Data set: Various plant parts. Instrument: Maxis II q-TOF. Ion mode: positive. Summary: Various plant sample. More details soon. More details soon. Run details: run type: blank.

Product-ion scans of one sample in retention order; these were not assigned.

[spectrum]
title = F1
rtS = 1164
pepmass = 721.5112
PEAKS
ion 88.075: 18;
ion 102.091: 23;
ion 342.048: 21;
ion 345.004: 33;
ion 345.970: 29;
ion 347.007: 47;
ion 347.960: 39;
ion 349.957: 21;
ion 399.996: 15;
ion 451.013: 16;
ion 551.326: 18;
ion 663.454: 168;
ion 664.460: 19;
ion 721.503: 999

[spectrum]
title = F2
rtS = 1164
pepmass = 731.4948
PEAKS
ion 70.049: 64;
ion 88.076: 999;
ion 89.079: 42;
ion 209.052: 61;
ion 461.325: 72;
ion 663.454: 257;
ion 664.436: 105;
ion 697.605: 49;
ion 698.620: 67;
ion 715.623: 603;
ion 716.627: 391;
ion 717.647: 58;
ion 731.491: 819

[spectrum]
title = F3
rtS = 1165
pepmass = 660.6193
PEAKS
ion 121.014: 78;
ion 137.009: 81;
ion 153.005: 66;
ion 155.019: 51;
ion 171.015: 173;
ion 391.307: 186;
ion 392.308: 52;
ion 625.575: 80;
ion 626.580: 51;
ion 643.588: 999;
ion 644.590: 506;
ion 645.590: 170

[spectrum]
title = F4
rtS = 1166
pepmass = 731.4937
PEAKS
ion 70.049: 68;
ion 88.075: 999;
ion 89.081: 44;
ion 209.050: 114;
ion 461.322: 112;
ion 463.347: 54;
ion 663.443: 205;
ion 664.436: 49;
ion 664.470: 71;
ion 697.633: 76;
ion 715.629: 721;
ion 716.630: 328;
ion 717.622: 188;
ion 731.483: 351

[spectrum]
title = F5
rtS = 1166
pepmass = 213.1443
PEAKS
ion 111.036: 24;
ion 127.034: 12;
ion 129.048: 54;
ion 131.026: 14;
ion 145.044: 71;
ion 146.044: 12;
ion 162.995: 11;
ion 179.100: 14;
ion 191.026: 7;
ion 195.133: 100;
ion 196.129: 11;
ion 197.111: 46;
ion 198.117: 8;
ion 213.143: 999

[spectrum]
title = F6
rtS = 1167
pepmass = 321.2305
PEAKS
ion 89.060: 36;
ion 135.031: 87;
ion 151.023: 50;
ion 153.043: 69;
ion 169.035: 221;
ion 170.039: 39;
ion 185.027: 35;
ion 219.124: 102;
ion 237.133: 449;
ion 238.137: 58;
ion 253.129: 52;
ion 303.215: 180;
ion 304.228: 60;
ion 321.227: 999

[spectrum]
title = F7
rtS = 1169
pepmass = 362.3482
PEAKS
ion 77.004: 50;
ion 93.037: 102;
ion 313.294: 41;
ion 327.273: 295;
ion 327.307: 101;
ion 328.282: 104;
ion 329.270: 170;
ion 330.318: 298;
ion 331.318: 132;
ion 345.319: 999;
ion 346.320: 276;
ion 347.323: 49

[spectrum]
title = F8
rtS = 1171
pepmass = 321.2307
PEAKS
ion 135.028: 92;
ion 167.026: 44;
ion 169.037: 115;
ion 185.030: 43;
ion 219.126: 138;
ion 237.135: 409;
ion 237.165: 52;
ion 238.138: 73;
ion 239.137: 60;
ion 253.125: 45;
ion 303.217: 241;
ion 304.213: 78;
ion 307.217: 69;
ion 321.229: 999

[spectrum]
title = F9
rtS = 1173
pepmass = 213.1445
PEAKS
ion 111.037: 6;
ion 127.032: 21;
ion 129.049: 41;
ion 130.049: 11;
ion 131.026: 12;
ion 145.043: 74;
ion 148.976: 7;
ion 162.993: 12;
ion 172.962: 6;
ion 179.101: 25;
ion 195.133: 108;
ion 196.132: 12;
ion 197.111: 49;
ion 213.143: 999

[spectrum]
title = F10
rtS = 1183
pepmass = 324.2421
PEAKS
ion 121.012: 49;
ion 137.011: 64;
ion 153.003: 81;
ion 171.015: 133;
ion 205.107: 53;
ion 221.104: 53;
ion 223.117: 148;
ion 239.115: 171;
ion 289.201: 200;
ion 290.204: 45;
ion 307.212: 999;
ion 308.215: 215;
ion 309.209: 50

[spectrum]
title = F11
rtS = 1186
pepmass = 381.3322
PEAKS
ion 129.047: 17;
ion 131.027: 6;
ion 145.044: 16;
ion 363.309: 9;
ion 367.185: 6;
ion 379.250: 8;
ion 379.304: 8;
ion 381.329: 999

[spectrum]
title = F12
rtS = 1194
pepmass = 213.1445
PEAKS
ion 111.037: 14;
ion 127.034: 17;
ion 129.049: 57;
ion 131.026: 25;
ion 131.929: 10;
ion 145.044: 65;
ion 146.044: 6;
ion 162.993: 17;
ion 179.100: 13;
ion 195.132: 102;
ion 196.134: 12;
ion 197.113: 38;
ion 198.112: 8;
ion 213.143: 999

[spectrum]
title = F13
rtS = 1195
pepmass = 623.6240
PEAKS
ion 91.074: 67;
ion 233.031: 74;
ion 299.306: 205;
ion 309.338: 65;
ion 327.341: 143;
ion 329.342: 99;
ion 517.392: 999;
ion 518.393: 300;
ion 519.415: 106;
ion 537.539: 111;
ion 565.569: 442;
ion 566.571: 119;
ion 577.386: 188;
ion 622.028: 172

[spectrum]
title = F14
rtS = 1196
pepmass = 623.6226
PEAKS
ion 215.006: 62;
ion 255.234: 67;
ion 299.304: 147;
ion 309.346: 87;
ion 327.342: 118;
ion 517.394: 999;
ion 518.400: 420;
ion 519.395: 127;
ion 565.565: 828;
ion 565.646: 61;
ion 566.569: 328;
ion 577.387: 123;
ion 579.377: 83;
ion 622.036: 141
